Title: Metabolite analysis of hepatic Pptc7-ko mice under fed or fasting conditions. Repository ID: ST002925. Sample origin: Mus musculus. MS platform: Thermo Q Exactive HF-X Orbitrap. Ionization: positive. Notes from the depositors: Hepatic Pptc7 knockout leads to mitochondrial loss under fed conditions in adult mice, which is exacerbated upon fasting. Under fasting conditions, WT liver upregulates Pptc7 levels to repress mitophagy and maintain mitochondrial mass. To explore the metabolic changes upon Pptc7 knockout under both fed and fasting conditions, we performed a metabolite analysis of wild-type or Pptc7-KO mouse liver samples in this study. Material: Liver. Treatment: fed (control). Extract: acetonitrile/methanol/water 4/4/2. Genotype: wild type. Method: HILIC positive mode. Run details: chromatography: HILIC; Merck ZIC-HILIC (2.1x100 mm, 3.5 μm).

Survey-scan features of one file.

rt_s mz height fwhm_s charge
633 231.145 3.2e5 4 -
633 288.203 3.0e5 3 -
633 470.047 2.3e5 4 -
633 138.058 1.3e6 7 -
633 212.053 1.2e6 4 -
633 162.112 1.2e6 6 1
633 174.113 8.6e5 6 -
633 118.061 7.1e5 2 -
633 191.103 5.5e5 5 -
633 120.048 4.0e5 5 -
633 685.435 4.0e5 7 1
633 297.144 3.6e5 6 -
633 290.124 3.1e5 4 -
633 162.998 3.0e5 6 -
633 190.071 3.0e5 4 -
633 289.119 2.5e5 4 -
633 239.034 2.3e5 2 -
634 215.096 7.7e5 5 1
634 259.086 6.6e5 5 -
634 199.119 3.3e5 5 -
635 184.090 2.9e6 5 1
635 411.163 2.3e6 3 1
635 246.091 1.8e6 5 -
635 228.098 1.6e6 5 1
635 283.083 1.6e6 4 1
635 134.118 1.4e6 10 -
635 199.101 1.3e6 5 1
635 497.141 1.2e6 3 1
635 198.070 1.1e6 5 1
635 361.165 1.1e6 5 -
635 229.130 9.8e5 5 -
635 517.190 8.4e5 3 1
635 688.275 7.4e5 3 1
635 710.255 7.1e5 3 1
635 174.031 5.0e5 3 -
635 220.106 4.9e5 3 -
635 495.124 3.9e5 3 -
635 201.117 3.9e5 5 -
635 271.140 3.9e5 4 -
635 473.164 3.5e5 4 -
635 475.180 3.4e5 3 -
635 337.089 3.4e5 4 -
635 490.190 3.3e5 5 -
635 253.075 3.1e5 4 -
635 426.174 3.1e5 5 -
635 208.088 3.0e5 3 -
635 234.077 2.8e5 5 -
635 384.114 2.6e5 3 -
635 263.097 2.6e5 6 -
635 226.119 2.6e5 7 -
635 512.172 2.5e5 3 -
635 515.174 2.5e5 4 -
635 157.097 2.5e5 7 -
635 267.089 2.3e5 4 -
635 231.093 1.6e6 5 -
635 810.133 1.5e6 3 1
635 233.113 7.6e5 5 -
635 243.091 7.6e5 5 -
635 227.114 7.3e5 5 -
635 686.257 6.8e5 3 1
635 228.080 6.4e5 5 -
635 206.085 6.0e5 5 2
635 230.322 5.0e5 4 -
635 168.113 4.7e5 5 -
635 129.102 4.1e5 29 -
635 102.067 3.9e5 5 -
635 119.065 3.8e5 2 -
635 104.082 3.2e5 5 -
635 832.116 3.0e5 3 -
635 398.095 2.4e5 4 -
635 113.108 2.3e5 30 -
636 381.137 1.7e6 3 1
636 112.023 1.2e6 2 -
636 541.206 5.9e5 2 -
636 229.868 4.8e5 5 -
636 320.091 4.1e5 5 -
636 378.116 4.1e5 5 -
636 111.092 3.9e5 29 -
636 406.121 3.5e5 4 -
636 162.087 2.5e5 8 -
637 312.116 2.7e6 4 1
637 379.122 2.1e6 4 1
637 127.033 1.8e6 5 1
637 347.149 1.4e6 3 -
637 154.134 1.2e6 3 -
637 305.128 4.7e5 4 -
637 291.099 4.5e5 4 -
637 349.100 4.5e5 4 1
637 420.107 4.1e5 5 -
637 95.061 3.6e5 6 -
637 232.118 3.2e5 4 -
637 328.090 2.6e5 4 -
637 303.112 7.8e5 4 1
637 301.096 6.0e5 5 -
637 119.058 5.8e5 4 -
637 789.167 5.5e5 3 1
637 277.097 4.9e5 6 -
637 159.076 4.8e5 6 -
637 114.092 2.9e5 7 -
637 192.123 2.6e5 4 -
638 166.086 3.2e6 6 1
638 269.117 2.2e6 3 1
638 582.061 2.0e6 3 1
638 274.111 1.1e6 5 -
638 151.054 5.1e5 3 -
638 376.154 3.8e5 3 -
638 101.035 3.2e5 4 -
638 111.027 3.1e5 4 -
638 100.076 3.1e5 8 -
638 849.205 2.5e5 2 -
638 345.188 2.4e5 3 -
638 180.087 2.3e5 4 -
638 136.062 2.4e6 2 1
638 157.061 1.6e6 10 1
638 349.118 1.6e6 4 1
638 92.017 1.3e6 3 -
638 562.095 8.0e5 3 -
638 348.070 5.5e5 4 -
638 188.004 5.0e5 3 -
638 215.103 3.8e5 4 -
638 130.098 3.6e5 4 -
639 88.076 3.0e6 10 -
639 116.071 2.0e6 13 -
639 630.071 2.0e6 3 1
639 344.091 1.8e6 4 1
639 291.119 1.3e6 4 -
639 245.084 1.1e6 6 -
639 174.087 1.1e6 4 -
639 227.103 9.9e5 4 -
639 132.066 9.0e5 5 -
639 318.166 7.4e5 4 -
639 273.108 7.2e5 4 -
639 717.109 7.0e5 2 -
639 161.092 6.8e5 4 -
639 266.123 6.2e5 4 -
639 247.094 5.6e5 3 -
639 433.175 5.5e5 2 -
639 277.139 4.6e5 4 -
639 708.511 4.1e5 3 1
639 175.108 3.9e5 5 -
639 164.092 3.5e5 5 -
639 368.112 3.3e5 2 -
639 393.169 3.2e5 5 -
639 460.269 3.1e5 10 -
639 224.113 2.8e5 10 -
639 897.215 2.7e5 3 -
640 168.066 8.7e5 3 -
640 126.055 7.5e5 5 -
640 96.045 6.3e5 5 -
640 115.051 4.0e5 3 -
640 315.130 3.5e5 3 -
640 98.061 2.4e5 5 -
640 144.066 1.7e6 4 1
640 405.009 1.4e6 4 1
640 119.090 6.5e5 8 -
640 422.036 6.5e5 3 -
640 535.164 4.7e5 3 -
640 867.163 4.0e5 2 -
640 247.166 3.5e5 8 -
640 625.115 3.3e5 4 -
640 97.029 2.7e5 3 -
641 101.071 3.2e6 3 -
641 470.144 2.8e6 5 1
641 937.155 8.8e5 3 1
641 386.069 7.3e5 6 -
641 234.134 6.0e5 5 -
641 712.094 4.5e5 4 -
641 561.280 2.4e5 8 -
641 754.158 7.0e5 4 -
642 308.441 9.5e5 4 -
642 307.737 8.3e5 6 -
642 245.059 4.9e5 6 -
642 653.122 4.6e5 5 -
642 80.050 3.9e5 7 -
642 190.126 3.6e5 6 -
642 116.016 3.2e5 3 -
642 142.032 2.9e5 6 -
642 340.081 2.6e5 6 -
642 76.022 9.9e5 5 -
642 291.064 5.8e5 5 -
642 332.078 2.3e5 6 -
643 233.059 2.4e6 6 -
643 162.022 1.7e6 5 -
643 100.022 1.3e6 5 -
643 306.075 8.5e5 6 -
643 177.033 7.7e5 5 -
643 203.139 4.9e5 7 -
643 290.081 3.6e5 6 -
644 637.157 1.3e6 4 1
644 131.047 9.7e5 6 -
644 613.159 6.7e5 5 1
644 147.514 6.1e5 6 -
644 146.641 5.9e5 6 -
644 129.688 2.6e5 6 -
644 346.047 1.3e6 7 1
644 809.522 1.2e6 8 1
644 218.139 1.1e6 9 1
644 225.054 3.8e5 7 -
644 322.070 3.0e5 7 -
644 302.054 2.6e5 3 -
